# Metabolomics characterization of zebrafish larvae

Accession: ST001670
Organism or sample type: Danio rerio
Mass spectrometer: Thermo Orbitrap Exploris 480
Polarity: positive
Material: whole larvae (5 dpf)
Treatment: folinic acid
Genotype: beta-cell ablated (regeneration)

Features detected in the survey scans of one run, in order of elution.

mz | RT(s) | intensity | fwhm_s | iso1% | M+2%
338.145 | 471 | 1.8e5 | 13 | 12 | -
190.082 | 471 | 1.7e5 | 5 | - | -
264.119 | 471 | 5.8e5 | 5 | 11 | -
363.188 | 471 | 2.7e5 | 6 | 16 | -
282.156 | 471 | 1.7e5 | 7 | 16 | -
159.088 | 471 | 1.5e5 | 6 | - | -
85.076 | 472 | 4.3e5 | 9 | - | -
124.087 | 473 | 3.7e5 | 2 | - | -
253.130 | 473 | 2.4e5 | 18 | - | -
475.177 | 473 | 1.1e5 | 5 | - | -
264.090 | 473 | 9.3e4 | 9 | - | -
88.076 | 474 | 7.0e5 | 14 | 5 | -
360.150 | 474 | 8.5e5 | 5 | 13 | -
266.124 | 474 | 5.5e5 | 6 | 12 | -
248.113 | 474 | 9.8e4 | 7 | - | -
145.050 | 474 | 9.6e4 | 5 | - | -
149.018 | 474 | 9.6e4 | 16 | - | -
244.140 | 474 | 9.5e4 | 7 | - | -
148.026 | 474 | 9.3e4 | 16 | - | -
163.060 | 474 | 8.6e4 | 5 | - | -
343.124 | 475 | 5.5e5 | 5 | 11 | -
365.106 | 475 | 5.4e5 | 6 | 12 | -
116.071 | 475 | 2.4e5 | 12 | - | -
303.031 | 475 | 2.4e5 | 6 | - | -
325.113 | 475 | 2.2e5 | 6 | 14 | -
310.176 | 475 | 2.1e5 | 9 | 13 | -
85.028 | 475 | 1.6e5 | 5 | - | -
286.140 | 475 | 1.5e5 | 6 | - | -
460.240 | 475 | 1.5e5 | 6 | 21 | -
381.080 | 475 | 1.3e5 | 6 | - | -
305.027 | 475 | 9.6e4 | 6 | - | -
369.061 | 475 | 9.2e4 | 28 | - | -
388.181 | 475 | 8.4e4 | 5 | - | -
122.081 | 476 | 9.8e4 | 19 | - | -
199.001 | 476 | 8.7e4 | 95 | - | -
393.250 | 476 | 1.6e5 | 6 | - | -
216.134 | 476 | 1.1e5 | 5 | - | -
101.017 | 476 | 9.0e4 | 18 | - | -
359.193 | 477 | 5.3e5 | 6 | 17 | -
170.092 | 477 | 4.7e5 | 12 | - | -
364.703 | 477 | 3.7e5 | 6 | 41 | -
339.176 | 477 | 3.0e5 | 6 | 15 | -
367.066 | 477 | 2.4e5 | 29 | - | -
408.232 | 477 | 1.8e5 | 7 | - | -
294.181 | 477 | 1.7e5 | 6 | 21 | -
280.128 | 477 | 1.6e5 | 6 | - | -
252.109 | 477 | 1.2e5 | 15 | - | -
213.098 | 477 | 9.1e4 | 6 | - | -
270.100 | 477 | 9.0e4 | 6 | - | -
304.162 | 478 | 7.8e5 | 5 | 13 | -
320.184 | 478 | 4.7e5 | 5 | - | -
351.176 | 478 | 1.5e5 | 6 | 19 | -
156.085 | 478 | 1.4e5 | 27 | - | -
387.199 | 478 | 1.1e5 | 5 | - | -
319.180 | 478 | 9.6e4 | 5 | - | -
158.080 | 478 | 8.6e4 | 27 | - | -
110.071 | 479 | 7.1e5 | 6 | - | -
108.056 | 479 | 2.6e5 | 14 | 6 | -
280.139 | 479 | 2.4e5 | 6 | - | -
377.146 | 479 | 1.5e5 | 6 | - | -
371.187 | 479 | 1.5e5 | 6 | - | -
165.088 | 479 | 1.5e5 | 26 | - | -
246.206 | 479 | 9.1e4 | 21 | - | -
111.055 | 480 | 5.1e5 | 11 | - | -
290.184 | 480 | 5.1e5 | 5 | - | -
157.074 | 480 | 2.1e5 | 27 | 7 | -
289.180 | 480 | 1.1e5 | 5 | - | -
103.087 | 480 | 9.9e4 | 11 | - | -
118.086 | 480 | 7.7e5 | 5 | - | -
340.198 | 480 | 2.9e5 | 6 | 15 | -
274.013 | 482 | 1.5e5 | 71 | - | -
87.092 | 482 | 1.1e5 | 7 | - | -
359.168 | 482 | 8.6e4 | 5 | - | -
272.018 | 483 | 3.7e5 | 71 | - | -
156.069 | 483 | 1.4e5 | 17 | - | -
305.229 | 483 | 1.4e5 | 5 | - | -
284.122 | 483 | 1.0e5 | 8 | - | -
243.074 | 483 | 8.7e4 | 8 | - | -
156.070 | 483 | 1.2e5 | 11 | - | -
640.403 | 484 | 8.6e4 | 7 | 37 | -
124.087 | 485 | 5.1e5 | 3 | - | -
104.102 | 485 | 1.5e5 | 5 | - | -
385.726 | 486 | 2.1e5 | 8 | 49 | -
268.103 | 486 | 2.0e5 | 10 | 9 | -
295.150 | 486 | 8.3e4 | 5 | - | -
260.197 | 487 | 7.0e5 | 15 | 15 | -
114.066 | 487 | 5.7e5 | 9 | - | -
230.158 | 487 | 1.6e5 | 6 | - | -
116.107 | 487 | 3.8e5 | 4 | - | -
241.130 | 488 | 2.6e5 | 6 | 13 | -
129.102 | 488 | 8.8e4 | 13 | - | -
276.192 | 489 | 1.7e5 | 6 | 11 | -
540.263 | 490 | 2.0e5 | 6 | - | -
81.045 | 490 | 6.3e5 | 2 | - | -
116.107 | 490 | 6.0e5 | 3 | - | -
148.133 | 490 | 1.5e5 | 14 | - | -
261.156 | 490 | 1.5e5 | 6 | - | -
522.203 | 490 | 1.2e5 | 5 | 21 | -
124.087 | 492 | 5.2e5 | 5 | - | -
81.045 | 492 | 6.1e5 | 6 | - | -
249.107 | 492 | 1.8e5 | 8 | - | -
237.090 | 492 | 1.6e5 | 8 | 15 | -
100.063 | 492 | 1.0e5 | 15 | - | -
246.108 | 493 | 7.4e5 | 7 | - | -
239.150 | 493 | 2.4e5 | 8 | 12 | -
278.994 | 493 | 2.1e5 | 7 | - | -
320.021 | 493 | 1.1e5 | 8 | - | -
202.073 | 493 | 9.9e4 | 28 | - | -
116.107 | 494 | 7.2e5 | 9 | 7 | -
222.102 | 494 | 6.6e5 | 6 | - | -
110.071 | 494 | 6.0e5 | 10 | - | -
269.093 | 494 | 4.4e5 | 7 | - | -
198.114 | 494 | 2.0e5 | 7 | - | -
199.123 | 494 | 1.8e5 | 6 | - | -
245.105 | 494 | 1.4e5 | 6 | - | -
135.088 | 494 | 1.3e5 | 6 | - | -
182.097 | 494 | 1.0e5 | 6 | - | -
276.167 | 494 | 9.7e4 | 6 | - | -
263.106 | 494 | 9.0e4 | 10 | - | -
280.990 | 494 | 8.5e4 | 8 | - | -
242.642 | 494 | 2.7e5 | 6 | 27 | -
248.161 | 494 | 1.3e5 | 6 | - | -
182.110 | 494 | 1.2e5 | 7 | - | -
267.039 | 494 | 1.2e5 | 11 | - | -
261.031 | 494 | 1.0e5 | 6 | - | -
484.277 | 496 | 1.2e5 | 6 | 27 | -
124.087 | 497 | 6.7e5 | 9 | - | -
81.045 | 497 | 5.9e5 | 8 | - | -
368.064 | 497 | 1.2e5 | 8 | - | -
290.210 | 497 | 1.0e5 | 6 | - | -
114.066 | 499 | 5.6e5 | 16 | - | -
178.059 | 499 | 2.5e5 | 58 | - | -
90.091 | 499 | 1.8e5 | 8 | - | -
156.069 | 499 | 1.1e5 | 11 | - | -
262.151 | 500 | 3.8e5 | 5 | 12 | -
708.337 | 500 | 1.3e5 | 5 | - | -
428.262 | 501 | 2.6e5 | 5 | 21 | -
214.634 | 501 | 1.0e5 | 5 | - | -
120.102 | 502 | 6.3e5 | 3 | - | -
118.086 | 502 | 5.6e5 | 20 | - | -
234.145 | 502 | 2.0e5 | 6 | 10 | -
401.106 | 502 | 1.1e5 | 6 | 13 | -
275.172 | 504 | 8.9e4 | 6 | - | -
104.992 | 505 | 1.5e5 | 18 | - | -
215.125 | 505 | 9.4e4 | 19 | - | -
246.181 | 507 | 2.1e5 | 7 | 11 | -
102.091 | 508 | 7.9e5 | 5 | 5 | -
276.167 | 510 | 2.9e5 | 6 | 10 | -
176.164 | 511 | 8.2e4 | 10 | - | -
177.135 | 512 | 2.3e5 | 19 | - | -
81.045 | 512 | 4.6e5 | 12 | - | -
242.208 | 515 | 3.2e5 | 9 | - | -
246.156 | 515 | 3.1e5 | 7 | 7 | -
104.992 | 515 | 1.8e5 | 9 | - | -
74.096 | 515 | 1.4e5 | 34 | - | -
104.107 | 515 | 5.1e5 | 6 | - | -
114.066 | 516 | 5.7e5 | 24 | - | -
164.128 | 517 | 3.6e5 | 9 | 7 | -
248.161 | 518 | 2.5e5 | 7 | 12 | -
163.133 | 518 | 1.6e5 | 274 | - | -
262.151 | 518 | 1.4e5 | 7 | 14 | -
104.071 | 518 | 1.1e5 | 15 | - | -
232.140 | 520 | 2.1e5 | 6 | 9 | -
118.086 | 520 | 5.3e5 | 10 | - | -
104.992 | 520 | 2.0e5 | 23 | - | -
142.948 | 520 | 1.0e5 | 42 | - | -
289.162 | 521 | 1.4e5 | 6 | - | -
81.045 | 522 | 4.1e5 | 3 | - | -
218.150 | 522 | 1.4e5 | 7 | 12 | -
138.135 | 523 | 2.0e5 | 10 | - | -
121.109 | 524 | 7.7e5 | 10 | - | -
137.125 | 524 | 2.5e5 | 10 | - | -
161.114 | 524 | 2.3e5 | 9 | - | -
77.091 | 524 | 1.1e5 | 17 | - | -
124.087 | 525 | 8.6e5 | 10 | - | -
244.166 | 525 | 1.7e5 | 15 | - | -
234.145 | 525 | 1.3e5 | 7 | - | -
81.045 | 526 | 4.2e5 | 10 | - | -
100.076 | 527 | 2.2e5 | 11 | - | -
87.092 | 527 | 2.2e5 | 13 | - | -
117.102 | 528 | 4.9e5 | 10 | 5 | -
85.076 | 529 | 8.7e5 | 16 | - | -
118.086 | 529 | 4.7e5 | 8 | - | -
87.092 | 529 | 2.1e5 | 14 | - | -
128.118 | 529 | 1.0e5 | 24 | - | -
194.118 | 530 | 9.7e4 | 45 | - | -
103.087 | 532 | 2.7e5 | 19 | - | -
118.086 | 533 | 5.4e5 | 7 | - | -
130.098 | 533 | 1.4e5 | 28 | - | -
160.108 | 533 | 9.5e4 | 10 | - | -
106.086 | 535 | 1.1e5 | 9 | - | -
101.071 | 538 | 2.3e5 | 26 | - | -
74.060 | 538 | 2.0e5 | 21 | - | -
119.082 | 538 | 8.6e4 | 18 | - | -
246.156 | 540 | 3.3e5 | 5 | 10 | -
218.150 | 540 | 1.9e5 | 6 | 12 | -
158.922 | 541 | 9.8e4 | 5 | - | -
196.878 | 542 | 1.4e5 | 4 | - | -
202.969 | 542 | 1.2e5 | 5 | - | -
78.956 | 542 | 9.9e4 | 5 | - | -
